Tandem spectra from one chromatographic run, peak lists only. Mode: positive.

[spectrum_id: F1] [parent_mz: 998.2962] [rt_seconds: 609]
idx;ProductMz;relative abundance
1;223.0468;15
2;226.0240;15
3;266.9871;29
4;283.0288;23
5;284.9969;21
6;299.0476;46
7;300.0570;26
8;341.0150;36
9;343.0015;15
10;355.0620;100
11;356.0590;38
12;360.0234;18
13;371.0942;97
14;372.0969;20
15;373.0733;15
16;374.0828;18
17;429.0934;17
18;431.0807;18
19;445.1199;39
20;446.1242;21
21;995.8369;17
22;996.6656;14

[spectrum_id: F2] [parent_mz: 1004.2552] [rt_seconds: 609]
idx;ProductMz;relative abundance
1;224.0508;16
2;281.0383;22
3;287.9976;17
4;299.0512;23
5;311.1356;15
6;339.1824;17
7;342.8678;18
8;344.0051;16
9;355.0597;21
10;356.0568;20
11;357.0628;28
12;361.0290;20
13;371.0994;31
14;372.1019;14
15;373.0712;16
16;373.0931;19
17;471.3161;16
18;697.6185;16
19;734.5991;14
20;1000.1422;18
21;1000.7876;21
22;1004.2516;100

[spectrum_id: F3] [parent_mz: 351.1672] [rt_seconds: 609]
idx;ProductMz;relative abundance
1;123.0145;7
2;124.0222;6
3;157.0643;5
4;181.0613;16
5;183.0423;7
6;191.0823;9
7;197.0616;6
8;209.0595;6
9;216.9082;5
10;235.0761;5
11;237.1411;6
12;264.1588;5
13;265.1414;7
14;283.1042;7
15;291.1486;9
16;293.1223;16
17;304.1399;6
18;306.9934;6
19;349.1110;8
20;349.1761;100
21;349.2355;8
22;351.1722;58

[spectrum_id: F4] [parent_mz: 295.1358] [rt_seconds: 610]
idx;ProductMz;relative abundance
1;85.0720;28
2;90.9436;33
3;122.0819;24
4;123.0161;48
5;131.0590;22
6;139.0530;29
7;158.9394;52
8;165.0698;26
9;177.0670;63
10;179.0444;23
11;181.0603;60
12;191.0544;23
13;191.0983;24
14;199.7796;25
15;206.1396;22
16;223.1155;23
17;226.9318;22
18;237.0569;24
19;237.0978;100
20;254.2717;34
21;293.1301;60
22;293.1633;87

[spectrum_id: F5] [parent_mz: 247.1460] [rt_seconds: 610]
idx;ProductMz;relative abundance
1;124.0614;100
2;125.0668;3
3;148.0638;14
4;165.0921;3
5;206.1201;8
6;247.1499;26

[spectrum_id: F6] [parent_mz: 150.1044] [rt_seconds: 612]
idx;ProductMz;relative abundance
1;107.0462;3
2;120.0518;1
3;121.0012;1
4;122.0706;11
5;123.0712;3
6;123.9376;2
7;150.1051;100

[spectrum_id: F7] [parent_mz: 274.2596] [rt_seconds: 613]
idx;ProductMz;relative abundance
1;88.0466;13
2;95.0589;4
3;109.0347;5
4;111.0548;4
5;124.0667;7
6;150.0827;7
7;193.9333;3
8;207.0444;4
9;209.0555;5
10;217.1075;3
11;218.1128;5
12;236.0400;4
13;238.1328;5
14;256.2446;3
15;257.0403;5
16;272.1355;6
17;272.2488;6
18;274.2608;100

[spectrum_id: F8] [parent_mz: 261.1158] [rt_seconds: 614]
idx;ProductMz;relative abundance
1;124.0619;6
2;133.9295;2
3;147.0572;3
4;160.9948;2
5;172.9994;3
6;194.0769;3
7;196.9437;1
8;214.9548;2
9;218.9825;5
10;219.1273;4
11;244.0829;2
12;261.1162;100

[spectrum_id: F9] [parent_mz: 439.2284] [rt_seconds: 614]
idx;ProductMz;relative abundance
1;123.0161;23
2;132.9619;9
3;138.0402;8
4;177.0669;10
5;179.0426;10
6;182.0997;11
7;193.0637;15
8;195.0784;10
9;209.0644;11
10;237.1011;13
11;251.0643;15
12;251.1093;11
13;265.0925;27
14;289.1201;8
15;291.1437;11
16;309.1310;8
17;353.1901;8
18;367.1644;12
19;409.2326;9
20;437.1733;9
21;437.2273;100
22;439.2271;76

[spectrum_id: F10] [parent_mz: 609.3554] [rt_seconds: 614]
idx;ProductMz;relative abundance
1;110.9785;12
2;237.0914;10
3;264.1455;12
4;270.2397;13
5;283.2568;19
6;294.1572;12
7;309.1610;10
8;311.1426;14
9;315.1456;11
10;319.1782;15
11;326.1615;11
12;353.1533;14
13;365.2231;11
14;378.1537;12
15;383.1566;12
16;424.2458;12
17;431.0863;11
18;606.3115;11
19;606.4059;22
20;606.4670;13
21;607.3243;100
22;607.4830;14

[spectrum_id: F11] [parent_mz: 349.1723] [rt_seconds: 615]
idx;ProductMz;relative abundance
1;96.0519;6
2;168.0896;5
3;169.0607;6
4;179.0466;7
5;223.0790;9
6;229.0593;6
7;237.1092;5
8;247.0789;5
9;249.1341;5
10;270.1909;6
11;277.1361;5
12;281.0793;7
13;283.1041;10
14;287.1443;6
15;293.1232;11
16;309.0773;6
17;335.1828;5
18;347.1023;10
19;347.1537;12
20;347.2175;8
21;347.2518;11
22;349.1753;100

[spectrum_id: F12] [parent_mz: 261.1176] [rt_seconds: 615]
idx;ProductMz;relative abundance
1;84.0586;3
2;137.0682;4
3;181.1451;4
4;207.9167;4
5;217.0288;4
6;219.1143;4
7;219.1411;3
8;227.1519;5
9;242.1720;5
10;245.1409;3
11;261.1170;100

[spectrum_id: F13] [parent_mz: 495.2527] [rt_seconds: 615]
idx;ProductMz;relative abundance
1;102.9870;57
2;123.0107;78
3;124.0592;72
4;151.0492;50
5;209.0579;40
6;237.0962;100
7;251.1143;44
8;252.0906;58
9;253.0939;47
10;279.1432;40
11;286.1395;40
12;311.1338;44
13;323.0954;43
14;361.2333;40
15;363.1691;47
16;365.1851;66
17;425.2056;42
18;437.2375;45
19;451.1270;40
20;477.2049;40
21;493.2125;48
22;493.3377;48

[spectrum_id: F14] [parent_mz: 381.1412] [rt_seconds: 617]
idx;ProductMz;relative abundance
1;123.0141;32
2;137.0337;36
3;164.9353;21
4;165.0350;20
5;169.0277;20
6;181.0615;20
7;192.0535;22
8;195.0787;38
9;197.0634;37
10;211.0723;21
11;225.0733;23
12;253.1008;25
13;269.0792;23
14;291.1512;41
15;293.1585;20
16;308.2172;31
17;311.1388;20
18;321.1487;28
19;379.1659;84
20;379.1957;100
21;379.2331;36
22;381.1398;45

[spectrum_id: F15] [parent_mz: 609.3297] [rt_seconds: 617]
idx;ProductMz;relative abundance
1;123.0541;3
2;124.0183;1
3;153.0347;1
4;166.0459;1
5;170.9444;1
6;197.0576;1
7;209.0302;2
8;239.1135;1
9;283.2598;1
10;311.1481;1
11;423.2312;1
12;437.2085;1
13;448.2414;2
14;507.2417;1
15;535.2568;1
16;560.3369;1
17;592.5714;1
18;607.3137;6
19;607.3523;4
20;607.4081;2
21;607.4682;1
22;609.3383;100

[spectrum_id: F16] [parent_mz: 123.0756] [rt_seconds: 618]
idx;ProductMz;relative abundance
1;83.0297;19
2;107.0474;3
3;121.0618;13
4;123.0739;100

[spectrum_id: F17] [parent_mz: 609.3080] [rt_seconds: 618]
idx;ProductMz;relative abundance
1;93.0004;11
2;148.0202;14
3;161.0813;13
4;165.0324;26
5;197.0605;13
6;221.0939;22
7;245.0564;11
8;249.1313;12
9;261.1292;11
10;270.2995;12
11;282.1402;11
12;319.1362;15
13;329.1489;17
14;354.1512;12
15;366.2154;15
16;407.2656;12
17;449.2498;13
18;499.3733;12
19;575.4423;13
20;576.4540;12
21;607.3234;100
22;607.3820;27

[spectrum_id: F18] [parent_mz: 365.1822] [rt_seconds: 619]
idx;ProductMz;relative abundance
1;86.0304;12
2;123.0196;17
3;124.9937;16
4;137.0327;21
5;191.0443;14
6;209.0609;33
7;226.9330;22
8;233.1059;12
9;279.1451;12
10;291.1082;14
11;291.2303;14
12;297.1226;27
13;305.1289;16
14;307.0999;20
15;307.1376;24
16;309.1541;12
17;320.0536;12
18;322.9779;16
19;363.1313;30
20;363.1705;66
21;363.2434;27
22;365.1783;100

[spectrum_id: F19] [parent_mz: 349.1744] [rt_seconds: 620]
idx;ProductMz;relative abundance
1;104.9656;6
2;123.0155;12
3;127.9743;6
4;137.0678;7
5;155.0816;6
6;163.9793;8
7;165.0268;6
8;177.0776;6
9;191.0496;8
10;198.9754;6
11;233.0657;10
12;247.1480;6
13;261.1630;6
14;275.1116;9
15;276.1510;7
16;277.1739;7
17;291.1461;12
18;333.1549;6
19;346.9785;15
20;347.1338;19
21;347.1738;26
22;349.1737;100

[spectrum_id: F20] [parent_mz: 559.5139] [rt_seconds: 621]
idx;ProductMz;relative abundance
1;123.0164;17
2;135.0217;8
3;149.0348;8
4;181.0608;9
5;191.0491;8
6;205.0600;9
7;217.0846;9
8;277.1274;8
9;284.3206;8
10;291.0530;9
11;321.1234;8
12;336.2203;8
13;349.2663;9
14;382.1755;9
15;499.2643;8
16;501.2218;10
17;501.4333;8
18;503.4049;15
19;557.2652;12
20;557.3725;13
21;557.5054;9
22;559.5155;100

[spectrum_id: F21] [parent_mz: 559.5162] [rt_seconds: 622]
idx;ProductMz;relative abundance
1;164.0578;17
2;181.0640;13
3;205.0672;12
4;206.8775;10
5;217.0894;11
6;221.2109;10
7;237.0729;15
8;237.0898;20
9;261.1703;13
10;271.1102;10
11;274.9163;11
12;277.0016;14
13;295.1357;24
14;295.1710;11
15;367.2000;13
16;422.0804;11
17;501.1928;13
18;557.2499;23
19;557.2928;50
20;557.3618;26
21;557.4172;19
22;559.5128;100

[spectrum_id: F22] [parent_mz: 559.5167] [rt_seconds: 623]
idx;ProductMz;relative abundance
1;101.0406;7
2;130.1306;5
3;137.0273;5
4;158.9408;6
5;165.0410;7
6;195.0821;5
7;205.0278;10
8;228.0104;5
9;239.1092;6
10;253.0929;6
11;279.1123;7
12;311.1277;8
13;319.2221;6
14;325.1187;9
15;349.9806;5
16;545.3399;6
17;556.2750;6
18;557.2949;31
19;557.3320;15
20;557.3898;10
21;557.4824;6
22;559.5158;100

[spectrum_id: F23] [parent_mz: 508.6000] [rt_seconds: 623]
idx;ProductMz;relative abundance
1;123.0138;34
2;197.0587;33
3;256.2852;92
4;257.2882;52
5;284.3185;100
6;285.3215;68
7;506.5546;34

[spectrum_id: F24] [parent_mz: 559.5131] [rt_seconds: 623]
idx;ProductMz;relative abundance
1;95.0172;4
2;101.0124;4
3;123.0145;5
4;154.0344;3
5;180.0183;4
6;181.0681;10
7;255.1029;5
8;267.2715;4
9;277.1658;5
10;292.8128;4
11;298.1176;4
12;311.1212;5
13;317.1568;4
14;329.1140;3
15;329.1580;4
16;341.1532;4
17;427.7395;5
18;501.3792;4
19;541.2983;4
20;557.2955;22
21;557.4041;4
22;559.5145;100

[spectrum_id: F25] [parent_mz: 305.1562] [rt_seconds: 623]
idx;ProductMz;relative abundance
1;103.0115;50
2;104.9604;42
3;138.0077;54
4;146.9867;68
5;154.1917;70
6;155.0495;55
7;179.0472;36
8;180.0895;42
9;213.2187;32
10;221.0205;34
11;243.1294;27
12;249.1001;100
13;252.2926;42
14;261.0545;47
15;263.0799;42
16;275.9873;78
17;287.1211;50
18;302.2555;31
19;303.1076;76
20;303.1417;96
21;303.1776;47

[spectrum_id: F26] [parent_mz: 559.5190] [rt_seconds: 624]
idx;ProductMz;relative abundance
1;79.9902;5
2;123.0166;8
3;141.0300;4
4;196.0878;4
5;209.0671;5
6;237.1007;4
7;251.1100;4
8;271.1010;5
9;278.1460;4
10;283.2503;4
11;284.0731;4
12;374.1955;4
13;419.2334;4
14;434.2592;4
15;458.2052;5
16;501.4026;6
17;556.3932;4
18;556.5728;5
19;557.2482;6
20;557.2941;15
21;557.4150;8
22;559.5168;100

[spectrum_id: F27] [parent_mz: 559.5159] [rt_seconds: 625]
idx;ProductMz;relative abundance
1;123.0113;5
2;174.9916;3
3;194.1136;3
4;201.1196;3
5;209.0657;3
6;210.0767;3
7;255.1054;5
8;281.0587;3
9;295.1569;3
10;399.2053;3
11;405.3332;4
12;407.1694;3
13;426.2184;4
14;447.3376;4
15;493.2146;3
16;495.2047;3
17;546.3223;3
18;556.3043;4
19;557.2608;9
20;557.2908;12
21;557.3730;3
22;559.5163;100

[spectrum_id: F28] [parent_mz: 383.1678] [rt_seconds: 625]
idx;ProductMz;relative abundance
1;83.0558;16
2;123.0162;59
3;137.0368;24
4;151.0494;20
5;173.0196;15
6;177.0698;21
7;181.0633;22
8;194.0663;18
9;195.0798;30
10;197.0617;56
11;211.0821;15
12;223.0751;27
13;237.0925;22
14;251.0775;20
15;251.1140;29
16;311.1320;32
17;315.1435;17
18;327.1656;24
19;335.1750;18
20;347.9055;16
21;381.1339;44
22;381.1807;100

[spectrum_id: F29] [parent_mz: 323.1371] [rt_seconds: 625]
idx;ProductMz;relative abundance
1;102.9850;6
2;116.0298;5
3;124.0590;5
4;137.0310;10
5;150.0459;6
6;164.0447;7
7;169.0659;5
8;179.0495;8
9;193.0647;10
10;197.0560;7
11;209.0688;5
12;249.1630;5
13;265.0854;11
14;265.1517;6
15;267.1066;11
16;267.1366;6
17;271.0455;6
18;275.1551;6
19;294.0016;6
20;321.1170;9
21;321.1555;39
22;323.1346;100

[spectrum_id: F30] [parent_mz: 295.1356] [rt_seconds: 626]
idx;ProductMz;relative abundance
1;90.9459;12
2;123.0149;15
3;125.0038;8
4;148.0644;7
5;158.9424;9
6;174.9773;6
7;179.0455;5
8;179.0863;7
9;186.9731;5
10;195.0845;7
11;235.0710;13
12;235.1158;12
13;236.1165;9
14;237.0925;23
15;238.0968;7
16;239.0706;5
17;254.2720;8
18;277.0841;8
19;293.1164;7
20;293.1613;12
21;293.1942;7
22;295.1382;100

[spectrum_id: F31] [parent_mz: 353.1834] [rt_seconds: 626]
idx;ProductMz;relative abundance
1;142.0969;11
2;163.0470;18
3;165.0677;12
4;179.0493;20
5;193.0632;14
6;207.1203;10
7;209.1037;15
8;223.0842;13
9;235.1093;15
10;237.0979;13
11;265.1270;17
12;277.1314;19
13;279.0815;13
14;281.0923;13
15;290.1290;10
16;291.1452;22
17;295.1612;22
18;311.0646;16
19;351.1672;85
20;351.2043;25
21;351.2330;15
22;353.1785;100

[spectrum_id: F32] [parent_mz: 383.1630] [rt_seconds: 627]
idx;ProductMz;relative abundance
1;123.0204;17
2;125.9988;11
3;164.0568;22
4;170.9401;11
5;179.0464;35
6;195.0826;17
7;197.0611;29
8;209.0629;20
9;216.9050;16
10;219.1209;15
11;281.1292;11
12;295.1374;13
13;307.1005;15
14;308.0890;12
15;311.0975;10
16;311.1312;20
17;315.1857;14
18;323.0970;11
19;345.2749;14
20;353.1513;11
21;381.1764;77
22;383.1648;100

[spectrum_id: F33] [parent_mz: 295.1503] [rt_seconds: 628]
idx;ProductMz;relative abundance
1;90.9481;56
2;91.9339;25
3;97.0722;38
4;123.0164;100
5;134.0454;22
6;138.0346;22
7;151.0135;21
8;158.9449;83
9;165.0643;22
10;179.0486;57
11;181.0651;50
12;181.1365;29
13;195.0839;93
14;205.0693;38
15;235.1125;61
16;237.0954;60
17;239.0773;23
18;247.1162;22
19;254.9702;21
20;293.1313;65
21;293.1644;78
22;293.2426;22

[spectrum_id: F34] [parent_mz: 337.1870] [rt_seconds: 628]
idx;ProductMz;relative abundance
1;77.9349;16
2;85.0315;15
3;95.0546;19
4;121.0722;27
5;123.0525;27
6;124.9952;18
7;165.0741;27
8;179.0526;22
9;219.0489;16
10;222.1047;16
11;224.1548;15
12;240.2182;15
13;277.1372;26
14;278.1468;18
15;279.0781;15
16;279.1464;22
17;303.2932;39
18;321.3083;24
19;335.1378;33
20;335.1801;39
21;335.2090;67
22;337.1857;100

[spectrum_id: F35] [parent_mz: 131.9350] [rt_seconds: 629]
idx;ProductMz;relative abundance
1;86.0652;4
2;103.9267;13
3;121.9402;100
4;122.9397;2
5;131.9366;50

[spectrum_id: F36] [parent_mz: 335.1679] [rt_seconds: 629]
idx;ProductMz;relative abundance
1;80.9157;37
2;95.9886;48
3;156.1176;45
4;160.0888;40
5;163.0843;47
6;193.0625;56
7;195.1917;38
8;199.0656;40
9;219.0892;44
10;221.0964;49
11;239.0726;41
12;247.1149;63
13;275.1460;84
14;277.0983;42
15;277.1295;83
16;277.2157;47
17;278.0964;43
18;278.1289;50
19;303.2988;50
20;333.1588;100
21;333.1872;68
22;333.3257;44

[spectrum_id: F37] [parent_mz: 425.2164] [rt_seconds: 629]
idx;ProductMz;relative abundance
1;123.0151;38
2;177.0663;11
3;197.0618;19
4;210.9877;12
5;218.0606;11
6;237.0928;10
7;251.1057;12
8;253.0933;12
9;278.1275;13
10;287.1543;11
11;293.0826;10
12;295.1234;13
13;307.0980;10
14;309.1232;14
15;355.1436;14
16;357.2056;11
17;359.1606;11
18;365.1821;12
19;365.2612;12
20;367.1598;12
21;423.1958;100
22;423.2274;74

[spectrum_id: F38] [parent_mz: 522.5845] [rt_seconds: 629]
idx;ProductMz;relative abundance
1;89.0286;21
2;114.0495;22
3;123.0159;23
4;191.0546;36
5;205.0247;29
6;221.0957;26
7;228.0755;26
8;251.1117;43
9;270.2988;57
10;279.1531;41
11;281.1213;27
12;298.3346;51
13;345.1393;31
14;363.2096;29
15;440.9424;22
16;459.2219;23
17;462.3637;26
18;519.3307;33
19;520.3212;30
20;520.4265;22
21;520.4848;28
22;520.5805;100

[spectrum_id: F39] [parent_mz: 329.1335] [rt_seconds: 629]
idx;ProductMz;relative abundance
1;81.0373;25
2;90.9453;43
3;98.0353;27
4;106.9842;21
5;116.0444;26
6;123.0167;25
7;125.0284;23
8;137.0339;62
9;181.0638;49
10;183.0448;19
11;184.8702;20
12;195.0813;29
13;227.0516;20
14;241.0370;35
15;254.1283;22
16;255.1046;18
17;256.1112;22
18;269.1134;22
19;269.8913;22
20;327.1290;29
21;327.1651;100
22;327.3214;20

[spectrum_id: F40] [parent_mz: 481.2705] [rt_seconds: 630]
idx;ProductMz;relative abundance
1;139.0497;25
2;181.0659;34
3;195.0764;40
4;197.0558;37
5;209.0602;26
6;221.0921;38
7;236.1200;27
8;237.0913;86
9;253.0899;34
10;253.1283;40
11;267.0328;26
12;267.1077;38
13;279.1024;31
14;349.1517;26
15;350.1608;32
16;351.1917;38
17;352.1438;34
18;412.1579;28
19;423.2298;34
20;479.2225;87
21;479.2605;100
22;479.3391;34

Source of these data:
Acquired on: maXis
Study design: Evaluation of a fecal sampling kit by LC-MS, comparing swab storage solutions of 95% versus 100% ethanol. Kit components (swabs, solutions) and solvents were run as blanks alongside human fecal swab samples.
Run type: blank
Dataset: 20200205 FecalKit LCMS Evaluation
Repository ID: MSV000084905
